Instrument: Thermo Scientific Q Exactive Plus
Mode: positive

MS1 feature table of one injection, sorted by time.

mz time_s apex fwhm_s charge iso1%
274.1699 419 5.6e5 3 2 29
490.3220 421 1.4e6 4 1 25
362.2536 422 8.1e5 3 2 37
111.0805 423 1.0e6 6 1 8
303.1704 423 5.1e5 6 1 18
115.0946 426 9.3e5 47 - -
446.2958 427 5.1e5 4 1 20
561.3116 427 8.5e5 7 1 27
430.2282 427 5.3e5 3 1 17
592.3173 428 7.0e5 11 1 26
343.2201 428 5.7e5 7 2 32
416.2852 429 6.8e5 7 1 21
460.2748 430 3.2e6 5 1 22
443.2484 430 4.8e5 4 1 19
235.1078 431 6.0e5 4 1 13
636.4160 433 1.4e6 3 1 32
613.3403 433 5.8e5 4 1 31
368.2537 433 1.7e6 3 2 42
217.1222 433 1.7e6 3 2 23
312.2169 433 8.7e5 4 1 19
433.2366 433 6.0e5 3 1 20
193.0496 434 6.4e5 4 - -
255.0864 434 4.9e5 4 - -
534.3479 436 9.7e5 4 1 25
470.2606 436 8.2e5 4 1 20
430.2646 436 7.5e5 4 1 21
210.1125 437 5.6e5 23 - -
342.2486 437 5.3e5 8 1 14
320.1991 438 9.4e5 6 2 30
311.6858 438 6.0e5 6 2 28
303.1720 438 5.8e5 7 2 25
356.2277 439 5.8e5 10 - -
307.1651 440 1.4e6 4 1 16
365.2331 440 8.6e5 9 2 39
355.2200 440 5.2e5 3 2 40
605.3375 440 8.5e5 9 1 31
636.3435 442 7.1e5 11 1 33
490.3219 442 5.7e5 3 - -
249.1697 442 4.8e5 10 1 12
374.2537 442 4.8e5 3 2 42
